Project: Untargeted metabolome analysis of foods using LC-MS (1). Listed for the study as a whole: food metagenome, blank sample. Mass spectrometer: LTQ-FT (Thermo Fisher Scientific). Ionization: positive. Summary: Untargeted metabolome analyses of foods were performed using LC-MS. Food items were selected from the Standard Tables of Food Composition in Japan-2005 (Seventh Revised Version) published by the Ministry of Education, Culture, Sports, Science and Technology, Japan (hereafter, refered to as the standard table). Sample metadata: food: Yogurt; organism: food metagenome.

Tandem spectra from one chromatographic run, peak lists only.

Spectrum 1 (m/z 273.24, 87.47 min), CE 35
Dominant, 50-100%:
255.2324
Intermediate, 10-50%:
87.0107,227.1335,258.7985
Minor, 0-10%:
145.1841,146.8876,152.8883,162.8938,169.1214,175.1865,199.2300,207.0037,218.0744,228.1670,242.1431

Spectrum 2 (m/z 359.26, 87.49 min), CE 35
Dominant, 50-100%:
341.2736
Intermediate, 10-50%:
251.3083
Minor, 0-10%:
187.1317,247.1292

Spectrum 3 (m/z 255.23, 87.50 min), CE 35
Dominant, 50-100%:
237.1606
Intermediate, 10-50%:
219.1520
Minor, 0-10%:
157.0383,171.0562,185.1146,199.1076

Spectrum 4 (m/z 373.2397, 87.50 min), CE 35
Dominant, 50-100%:
355.2937
Intermediate, 10-50%:
281.2587
Minor, 0-10%:
202.9389,229.0413,239.3026,263.0114,264.8901,271.2769,335.0746,337.3786,356.2318,363.9064

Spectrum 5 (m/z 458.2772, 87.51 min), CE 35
Dominant, 50-100%:
440.4006
Intermediate, 10-50%:
197.1380,207.1202,391.3367,395.1169
Minor, 0-10%:
157.1005,224.8428,231.2603,285.2180,321.8467,328.0614,409.0856,439.5239,441.2383

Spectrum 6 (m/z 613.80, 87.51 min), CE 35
Dominant, 50-100%:
596.4350
Intermediate, 10-50%:
256.1379,281.1824,327.2570,351.4060,362.4061,387.1962,389.1420,443.4428,450.9081,510.9116,530.0859,534.9269,542.4957,552.3976,553.8176
Minor, 0-10%:
323.3196,414.1902,539.1260,571.3950,572.0286,595.3074

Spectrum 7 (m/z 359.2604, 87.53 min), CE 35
Dominant, 50-100%:
341.2996
Intermediate, 10-50%:
251.2245,265.2034
Minor, 0-10%:
247.1909,315.2537

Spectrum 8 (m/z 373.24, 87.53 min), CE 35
Dominant, 50-100%:
355.2755
Intermediate, 10-50%:
265.2484,279.2612,281.2684,356.3019
Minor, 0-10%:
131.0481,147.0617,158.9555,230.2298,241.2664,251.2277,259.1144,283.0741,313.1800,337.1082

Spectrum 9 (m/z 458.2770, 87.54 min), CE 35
Dominant, 50-100%:
411.8430,440.1668
Intermediate, 10-50%:
179.0687,181.0355,207.1778,338.9601,367.0445,383.0228,396.1286,421.3816,441.2114
Minor, 0-10%:
222.0863,288.1719,323.1190,431.7694,455.4416

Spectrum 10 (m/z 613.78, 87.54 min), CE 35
Dominant, 50-100%:
596.4402
Intermediate, 10-50%:
351.0771,411.3212,469.2468,475.9467,511.0165,539.5494,567.1002,577.5684,595.6030
Minor, 0-10%:
279.2681,365.2604,465.7908,470.5620,540.3253,552.9012,555.2653,578.4141

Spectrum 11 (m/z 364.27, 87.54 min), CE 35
Dominant, 50-100%:
305.2504,346.3783,347.2383
Intermediate, 10-50%:
108.8657,155.1646,202.9218,275.0367,283.0241,297.2988,308.2779,315.3287,322.9439,328.8615
Minor, 0-10%:
157.0597,217.0305,222.9938,237.1454,250.1004,294.2028,295.0916,300.1991,333.0628

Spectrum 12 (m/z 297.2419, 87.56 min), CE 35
Dominant, 50-100%:
279.2678
Minor, 0-10%:
182.9381,197.0305,221.2374,237.1744,239.0580,243.2318,251.0818

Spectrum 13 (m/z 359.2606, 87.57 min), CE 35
Dominant, 50-100%:
341.3606
Intermediate, 10-50%:
251.2461
Minor, 0-10%:
247.1360,265.2036,315.1394,323.3678

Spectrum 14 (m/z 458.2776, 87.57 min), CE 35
Dominant, 50-100%:
440.1032
Intermediate, 10-50%:
366.9080,399.9031,409.2808,413.1686,437.0705,441.0968
Minor, 0-10%:
163.2058,205.1797,257.2624,277.0371,306.8537,312.2665,316.2216,327.1661,365.9276,388.8116,391.0379,392.0850,404.9999,412.4019,422.3639

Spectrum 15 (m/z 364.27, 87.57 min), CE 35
Dominant, 50-100%:
301.0281,305.2909,346.1411,347.1723
Intermediate, 10-50%:
131.1680,151.0067,201.0832,211.1935,267.2805,275.2694,289.9849,297.2498,302.2164,333.0915,334.2769

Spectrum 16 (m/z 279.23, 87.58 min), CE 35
Dominant, 50-100%:
261.2771
Intermediate, 10-50%:
134.9649,149.0041,165.0929,167.0074,204.9121,221.1700,233.2520,237.2355,243.2167
Minor, 0-10%:
120.9794,122.9728,137.1112,161.0503,169.1930,173.1311,178.9933,189.1976,193.0549,219.1544,223.2141,235.0920

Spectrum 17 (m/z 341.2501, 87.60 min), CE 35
Dominant, 50-100%:
323.3012
Minor, 0-10%:
121.0808,135.0073,247.1352,299.2751,305.3004

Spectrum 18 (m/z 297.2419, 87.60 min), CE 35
Dominant, 50-100%:
279.1825
Minor, 0-10%:
197.0200,211.0947,239.2308,251.1241,261.2807

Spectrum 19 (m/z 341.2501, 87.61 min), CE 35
Dominant, 50-100%:
325.2536
Intermediate, 10-50%:
243.2138
Minor, 0-10%:
215.1754,283.3381,301.1370,307.3202,312.1047

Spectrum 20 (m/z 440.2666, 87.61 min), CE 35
Dominant, 50-100%:
422.1900
Intermediate, 10-50%:
128.0486,181.0194,191.0831,334.3545,342.1403,368.6806,371.1449,380.3957,382.4205,386.9460,397.3862,404.9299,431.0597
Minor, 0-10%:
153.0449,241.1155,346.2982,347.6840,369.7470,385.4677,395.7724,423.0643

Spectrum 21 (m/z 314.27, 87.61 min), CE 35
Dominant, 50-100%:
297.2431
Intermediate, 10-50%:
296.1536
Minor, 0-10%:
182.9501,243.9490,273.1110

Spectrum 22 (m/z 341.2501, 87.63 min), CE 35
Dominant, 50-100%:
323.2909
Minor, 0-10%:
247.2062,299.2617,305.3033

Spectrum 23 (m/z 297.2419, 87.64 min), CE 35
Dominant, 50-100%:
279.2716
Minor, 0-10%:
197.0650,211.0962,239.0855,261.0819

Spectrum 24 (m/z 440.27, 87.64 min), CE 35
Dominant, 50-100%:
422.1797
Intermediate, 10-50%:
205.1641,245.2159,348.2686,353.2550,368.2257,387.2454,397.3228,409.1598,423.0775
Minor, 0-10%:
201.0938,253.1820,285.2727,325.3584,328.3104,334.7980,366.8464,380.2463,398.7630,404.8725,410.4419,421.1899

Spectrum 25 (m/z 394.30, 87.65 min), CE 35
Dominant, 50-100%:
341.2028,376.3392
Intermediate, 10-50%:
213.2237,266.1579,280.0178,292.1622,300.2642,304.1978,316.1841,334.3337,336.3820,345.2164,345.8728,347.7559,350.3137,353.1751,377.3353,378.8148
Minor, 0-10%:
149.8633,178.1970,222.0683,273.1283

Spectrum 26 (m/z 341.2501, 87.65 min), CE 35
Dominant, 50-100%:
325.1759
Minor, 0-10%:
215.1017,243.2450,301.2383,307.1708

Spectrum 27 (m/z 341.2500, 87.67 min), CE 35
Dominant, 50-100%:
323.2618
Minor, 0-10%:
299.2680,305.2767

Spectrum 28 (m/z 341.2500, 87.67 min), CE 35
Dominant, 50-100%:
325.2084
Minor, 0-10%:
243.2161,307.3605

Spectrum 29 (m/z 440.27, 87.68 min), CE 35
Dominant, 50-100%:
422.1147
Intermediate, 10-50%:
197.1162,200.1422,277.2674,313.2806,352.1015,373.0930,391.1732,397.2814,405.3095,423.1680
Minor, 0-10%:
126.9917,151.1136,195.2504,226.8645,271.2649,279.1862,343.0556,352.8452,359.3592,399.0794,404.2706

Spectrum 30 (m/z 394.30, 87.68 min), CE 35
Dominant, 50-100%:
341.2966,376.3484
Intermediate, 10-50%:
149.0618,151.8050,166.9229,191.0603,288.8904,304.3057,311.7925,327.0773,334.0822,345.4254,350.3526,353.0024,359.0400,376.9486
Minor, 0-10%:
201.1129,237.1058,280.2566,322.0222,344.7939

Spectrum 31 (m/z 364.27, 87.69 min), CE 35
Dominant, 50-100%:
305.1687,346.2528,347.2961
Intermediate, 10-50%:
168.9130,243.0895,292.2255,322.9992,328.9422
Minor, 0-10%:
142.9536,150.8820,180.9262,203.0150,219.0902,236.9923,265.0674,279.1165,295.2297,301.1859,302.3677,315.0816,319.6828,332.8850

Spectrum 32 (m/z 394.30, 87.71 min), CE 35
Dominant, 50-100%:
169.0500,284.9142,376.1443
Intermediate, 10-50%:
117.0588,219.1190,262.9471,324.8425,331.8342,336.0006,351.3380,358.2440,377.2271,385.2068
Minor, 0-10%:
348.2311

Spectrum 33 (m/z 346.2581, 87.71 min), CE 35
Dominant, 50-100%:
279.3022,328.3123
Intermediate, 10-50%:
133.0080,140.9639,235.1543,241.2868,251.0340,275.3421,293.2869,297.0507,310.2872,315.2986,329.2939
Minor, 0-10%:
109.1299,181.0444,189.2141,193.1512,213.1921,214.1748,243.1841,305.0264,311.1844

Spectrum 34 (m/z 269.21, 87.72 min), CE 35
Dominant, 50-100%:
251.1602
Minor, 0-10%:
95.0106,205.1959,210.9035,215.2266,225.2362

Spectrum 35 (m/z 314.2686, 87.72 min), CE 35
Dominant, 50-100%:
297.1822
Intermediate, 10-50%:
296.1011
Minor, 0-10%:
279.1523

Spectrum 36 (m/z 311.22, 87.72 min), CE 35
Dominant, 50-100%:
293.1260
Intermediate, 10-50%:
253.2423,275.2391
Minor, 0-10%:
195.0743,269.9993,306.0923

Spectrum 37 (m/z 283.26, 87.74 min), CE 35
Dominant, 50-100%:
265.2358
Intermediate, 10-50%:
135.0707,225.0937,247.2792
Minor, 0-10%:
95.0597,99.0493,101.0148,114.9833,125.1398,164.9789,168.9357,170.9152,182.9014,185.0861,207.2182,211.2126,239.2049,242.0138

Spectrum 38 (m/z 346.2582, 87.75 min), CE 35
Dominant, 50-100%:
279.0579
Intermediate, 10-50%:
113.0547,122.9172,139.0727,149.0262,152.9543,163.1440,167.1267,203.2379,205.0560,207.2636,223.0282,239.1042,247.7318,249.2002,253.3180,297.1864,305.0989,310.0975,315.0489,329.3116,337.3281

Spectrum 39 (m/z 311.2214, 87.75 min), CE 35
Dominant, 50-100%:
293.1627
Intermediate, 10-50%:
275.2670
Minor, 0-10%:
195.1450,197.0244,211.1396,251.2086,253.1386

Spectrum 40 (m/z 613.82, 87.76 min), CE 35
Dominant, 50-100%:
484.5764,552.0416,579.4683,596.1296
Intermediate, 10-50%:
309.0089,313.1991,353.2542,381.7758,483.4197,529.1470,546.4566,564.2347,567.6192,581.4265,582.5462,595.3553,596.7646
Minor, 0-10%:
326.8548,389.2830,524.8915,572.1124,597.4628

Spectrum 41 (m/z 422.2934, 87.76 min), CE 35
Dominant, 50-100%:
404.3806,405.0700
Intermediate, 10-50%:
148.9457,153.0694,173.0810,175.1346,245.1805,249.3097,251.0173,259.2603,261.1680,265.1630,319.2418,327.2626,331.9640,337.1257,339.3548,355.4250,357.2877,369.1648,376.9424
Minor, 0-10%:
297.3530

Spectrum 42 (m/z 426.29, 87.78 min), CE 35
Dominant, 50-100%:
408.1390
Intermediate, 10-50%:
235.0202,244.9261,265.2278,327.9344,339.2292,372.7420,385.2698,388.1265,409.1669
Minor, 0-10%:
144.9229,197.1435,217.2201,255.0746,306.1432,347.4112,351.3834,356.1168,377.3963,379.0240,392.4829,411.4047

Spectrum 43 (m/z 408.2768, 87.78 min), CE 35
Dominant, 50-100%:
186.9786,318.9402,341.3552,358.8004,377.8946,389.7054,391.3311
Intermediate, 10-50%:
122.9278,197.1650,232.8935,255.2735,261.2606,265.2348,281.3330,305.2675,313.0621,321.2639,333.0961,336.2434,343.3805,372.1609,373.0875

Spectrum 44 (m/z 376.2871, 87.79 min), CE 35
Dominant, 50-100%:
341.3569,358.9599
Intermediate, 10-50%:
345.3106
Minor, 0-10%:
278.7169,287.3307,299.3683,323.1606,327.1216,340.0318,359.6548

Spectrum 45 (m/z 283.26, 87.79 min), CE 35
Dominant, 50-100%:
265.2699
Intermediate, 10-50%:
225.1451
Minor, 0-10%:
100.9350,121.0409,135.0947,149.0101,183.1365

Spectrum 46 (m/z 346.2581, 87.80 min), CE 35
Dominant, 50-100%:
279.3058,327.9344,329.0601
Intermediate, 10-50%:
151.1572,153.0729,164.9556,169.1263,182.8977,195.0236,197.0431,203.2505,227.0600,235.2354,237.2607,251.2987,253.3185,272.0784,275.2943,293.3540,310.3552,315.0475
Minor, 0-10%:
175.1983

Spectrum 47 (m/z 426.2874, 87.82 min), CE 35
Dominant, 50-100%:
395.1551,408.2000
Intermediate, 10-50%:
135.0504,175.1697,247.1573,280.8787,332.0841,339.3383,377.1371,382.0054,390.4045,391.6646,398.1802,409.4731,416.9190
Minor, 0-10%:
200.9537,239.1343,265.0124,267.9955,348.0841

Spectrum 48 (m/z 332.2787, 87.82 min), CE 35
Dominant, 50-100%:
279.0877,315.1881
Intermediate, 10-50%:
140.8663,166.8816,175.0735,180.1834,183.1421,197.1607,223.1700,241.1660,281.1446,283.1399,296.2276,300.8767,314.1379

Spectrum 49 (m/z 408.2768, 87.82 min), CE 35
Dominant, 50-100%:
390.4118
Intermediate, 10-50%:
171.2015,239.1646,243.1684,341.2905,391.3246
Minor, 0-10%:
128.9417,164.9554,183.0222,201.1453,213.1691,215.0654,241.0809,263.1900,271.2766,326.0598,343.0120,345.3276,349.2140,359.2586,362.0386,367.3334

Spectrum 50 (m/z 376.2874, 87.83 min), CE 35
Dominant, 50-100%:
341.1373
Intermediate, 10-50%:
184.9761,224.9807,251.2112,327.0886,358.0649,359.0258
Minor, 0-10%:
142.9985,173.0629,177.1365,192.9053,266.2236,273.3112,305.1564,309.2193,311.0763,313.2153,323.4003,325.3217,335.1472,341.8782,345.0916

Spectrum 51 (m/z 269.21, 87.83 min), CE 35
Dominant, 50-100%:
251.1522
Minor, 0-10%:
95.1269,183.1281,205.1393,211.0833,215.1780,227.1305,233.1757

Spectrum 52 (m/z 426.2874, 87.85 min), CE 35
Dominant, 50-100%:
407.9250
Intermediate, 10-50%:
211.1270,231.2031,366.4070,369.7260,390.9890,409.4115
Minor, 0-10%:
122.9814,145.0935,219.1278,238.0009,283.8296,298.9488,314.3395,322.0354,337.0896,350.0381,356.1788,358.8640,365.2011,380.2453,406.2832

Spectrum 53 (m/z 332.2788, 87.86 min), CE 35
Dominant, 50-100%:
314.2248,315.1119
Intermediate, 10-50%:
227.1122,237.2867,279.3452,283.1317
Minor, 0-10%:
119.1202,132.8714,135.1378,141.0793,149.0983,169.1071,199.0606,203.1129,261.2718,297.2889

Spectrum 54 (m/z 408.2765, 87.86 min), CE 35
Dominant, 50-100%:
390.1942
Intermediate, 10-50%:
341.3692,343.1725,355.3160,358.9883,367.2207,372.0047,373.1889,378.2955,391.1798
Minor, 0-10%:
171.0326,183.0593,211.1523,242.2465,251.1544,265.1621,320.1485,352.2947,388.9319,393.9971

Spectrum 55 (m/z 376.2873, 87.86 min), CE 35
Dominant, 50-100%:
341.2762,359.1268
Intermediate, 10-50%:
237.2883,327.3824,358.0122
Minor, 0-10%:
128.9044,184.9957,187.0105,199.1815,203.1466,227.2433,232.1369,249.0227,256.9318,298.9666,324.1482,324.9611,335.1442,368.3501

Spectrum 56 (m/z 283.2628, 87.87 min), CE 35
Dominant, 50-100%:
265.2062
Intermediate, 10-50%:
247.2580
Minor, 0-10%:
94.9230,106.8498,110.8955,114.9785,135.1663,149.0708,163.1803,165.1969,177.0036,180.9517,183.0694,213.0688,223.1524,237.1412,239.1037

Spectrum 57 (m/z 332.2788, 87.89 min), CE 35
Dominant, 50-100%:
314.2742,315.0488
Intermediate, 10-50%:
227.0885,239.1844,255.0757,281.0063,282.9847,286.0797,300.9553
Minor, 0-10%:
173.0071,191.9972,211.2388,212.9478,232.2544,264.9758,266.1849,305.2694

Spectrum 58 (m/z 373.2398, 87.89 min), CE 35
Dominant, 50-100%:
355.2407
Intermediate, 10-50%:
279.2097,281.2401
Minor, 0-10%:
229.0937,243.1429,263.1205,274.1054,283.2708,293.9715,310.0770,327.1197,337.0913,343.2660,356.1706

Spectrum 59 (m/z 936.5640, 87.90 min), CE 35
Dominant, 50-100%:
919.3093
Intermediate, 10-50%:
372.9201,683.9229,901.6043
Minor, 0-10%:
309.2018,323.4016,381.6845,389.3848,485.4082,504.9825,529.3531,536.6572,549.3684,814.7589,831.6141,842.2874,868.9324,919.9479

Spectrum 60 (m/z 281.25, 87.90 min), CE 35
Dominant, 50-100%:
245.2900,263.1644
Intermediate, 10-50%:
205.2163,223.1816,239.2903,264.2508
Minor, 0-10%:
94.8914,108.9378,119.0826,121.1239,132.8786,135.0877,141.0622,147.0360,149.0249,151.1921,155.1003,169.0635,183.0681,218.9925,235.0287,249.9630
